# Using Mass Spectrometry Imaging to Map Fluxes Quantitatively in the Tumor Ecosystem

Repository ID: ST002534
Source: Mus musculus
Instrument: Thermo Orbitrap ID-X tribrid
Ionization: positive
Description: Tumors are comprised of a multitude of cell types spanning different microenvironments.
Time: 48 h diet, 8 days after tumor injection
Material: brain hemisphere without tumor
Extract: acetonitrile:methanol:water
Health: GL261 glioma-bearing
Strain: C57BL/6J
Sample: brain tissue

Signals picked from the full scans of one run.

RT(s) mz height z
222 116.037 7.0e3 -
224 139.050 4.5e4 -
224 234.077 3.2e4 -
224 203.085 1.8e4 -
224 158.154 1.5e4 -
224 123.100 1.1e4 -
224 90.091 1.1e4 -
224 89.060 1.1e4 -
224 837.547 9.9e3 -
224 82.048 7.4e3 -
224 158.064 6.9e3 -
224 99.055 6.5e3 -
224 72.081 5.5e3 -
224 80.024 4.3e3 -
226 146.980 4.8e4 -
226 111.055 2.1e4 -
226 304.283 1.7e4 -
226 106.053 1.4e4 -
226 617.180 1.4e4 -
226 240.142 6.8e3 -
226 105.074 4.4e3 -
226 78.009 4.2e3 -
226 75.010 4.1e3 -
227 121.966 2.2e4 -
227 256.300 8.4e3 -
227 470.937 7.2e3 -
227 423.183 6.3e3 -
227 77.013 4.1e3 -
229 173.477 4.8e4 -
229 255.109 3.3e4 -
229 88.112 1.7e4 -
229 93.045 1.6e4 -
229 469.938 1.3e4 -
229 651.567 1.1e4 -
229 206.154 8.5e3 -
229 444.404 8.4e3 -
229 163.133 4.6e3 -
229 415.211 3.9e3 -
229 70.065 3.0e3 -
231 127.073 5.2e4 -
231 239.139 4.5e4 -
231 616.177 3.5e4 -
231 305.308 2.7e4 -
231 116.143 2.1e4 -
231 144.980 1.9e4 -
231 121.086 1.9e4 -
231 212.090 1.9e4 -
231 155.010 1.1e4 -
231 100.076 1.0e4 -
231 123.080 1.0e4 -
231 86.060 1.0e4 -
231 222.149 1.0e4 -
231 758.569 8.9e3 -
231 239.135 7.7e3 -
231 158.081 7.7e3 -
231 194.117 7.6e3 -
231 162.112 7.0e3 -
231 93.034 6.8e3 -
231 87.044 6.7e3 -
231 428.381 6.3e3 -
231 391.960 6.3e3 -
231 308.091 6.1e3 -
231 318.279 5.6e3 -
231 128.070 5.6e3 -
231 168.069 5.2e3 -
231 110.071 4.8e3 -
231 203.139 4.7e3 -
231 108.068 4.3e3 -
231 790.623 3.7e3 -
231 115.075 3.5e3 -
233 81.044 4.7e4 -
233 194.085 4.7e4 -
233 192.050 5.1e3 -
233 729.590 4.9e3 -
235 121.966 1.5e4 -
235 95.060 8.8e3 -
235 158.154 7.7e3 -
235 316.102 7.4e3 -
235 131.118 6.3e3 -
235 88.076 5.3e3 -
237 123.055 3.3e4 -
237 688.156 2.1e4 1
237 155.010 1.7e4 -
237 98.984 1.3e4 -
237 106.052 1.1e4 -
237 657.235 1.1e4 -
237 145.049 1.0e4 -
237 107.060 6.0e3 -
239 121.040 1.3e4 -
239 352.123 8.6e3 -
239 213.123 6.0e3 -
239 91.054 5.0e3 -
239 243.170 5.0e3 -
239 176.971 4.5e3 -
239 198.124 4.2e3 -
241 205.120 2.5e4 -
241 85.027 2.1e4 -
241 204.112 1.3e4 -
241 276.268 1.1e4 -
243 144.102 2.3e4 -
243 110.034 1.6e4 -
243 203.085 1.2e4 -
243 103.131 3.3e3 -
244 190.107 3.7e4 -
244 148.060 1.6e4 -
244 133.063 1.2e4 -
244 119.083 6.4e3 -
244 80.037 6.0e3 -
244 175.070 5.2e3 -
246 130.050 2.3e4 -
246 145.049 2.2e4 -
246 269.081 2.0e4 -
246 204.113 1.8e4 -
246 88.112 1.4e4 -
246 291.064 1.1e4 -
246 166.107 5.2e3 -
246 154.086 4.8e3 -
246 392.148 3.7e3 -
248 232.118 2.3e4 -
248 94.040 1.2e4 -
248 395.153 8.0e3 -
248 138.030 7.4e3 -
248 102.055 5.1e3 -
248 75.010 4.5e3 -
250 175.071 3.1e4 -
250 158.045 2.1e4 -
250 372.151 1.5e4 -
250 719.120 1.1e4 -
250 119.034 8.8e3 -
250 641.142 8.7e3 -
250 373.061 8.7e3 -
250 451.039 8.2e3 -
250 118.122 7.4e3 -
250 191.111 6.0e3 -
250 170.117 5.1e3 -
250 159.027 4.7e3 -
250 112.076 4.3e3 -
252 307.044 3.3e4 1
252 327.141 3.3e4 -
252 123.055 2.8e4 -
252 84.044 2.1e4 -
252 480.176 2.0e4 -
252 132.056 1.4e4 -
252 400.183 9.7e3 -
252 197.053 9.6e3 -
252 502.157 7.0e3 -
252 776.558 6.3e3 -
252 125.107 5.8e3 -
252 137.055 5.7e3 -
252 90.055 5.5e3 -
252 147.076 4.9e3 -
252 115.075 3.3e3 -
254 164.092 2.3e4 -
254 116.071 1.7e4 -
254 74.096 8.2e3 -
254 599.090 8.1e3 -
254 108.068 7.8e3 -
254 137.038 7.7e3 -
254 139.097 7.0e3 -
254 651.567 6.9e3 -
254 88.076 6.3e3 -
254 439.193 5.0e3 -
254 127.050 4.3e3 -
255 190.107 4.7e4 -
255 114.091 1.8e4 -
255 138.091 1.6e4 -
255 132.077 1.3e4 -
255 266.102 1.0e4 -
255 89.060 8.8e3 -
255 218.139 8.5e3 -
255 261.144 7.9e3 -
255 230.102 7.2e3 -
255 110.071 4.7e3 -
255 444.405 3.4e3 -
257 138.054 3.2e4 -
257 176.970 3.7e3 -
257 193.133 3.4e3 -
257 70.065 2.4e3 -
259 121.966 1.6e4 -
259 179.048 1.0e4 -
259 133.063 9.7e3 -
259 213.123 9.2e3 -
259 370.234 6.2e3 -
259 91.054 5.5e3 -
259 218.113 4.7e3 -
259 152.070 4.5e3 -
259 731.606 4.1e3 -
259 198.112 2.7e3 -
259 149.060 2.6e3 -
259 210.079 2.6e3 -
259 196.080 2.4e3 -
261 138.091 2.0e4 -
261 173.092 1.8e4 -
261 116.071 1.1e4 -
261 152.057 1.1e4 -
261 158.154 1.0e4 -
261 132.077 8.9e3 -
261 192.050 8.1e3 -
261 100.076 7.6e3 -
261 99.055 5.1e3 -
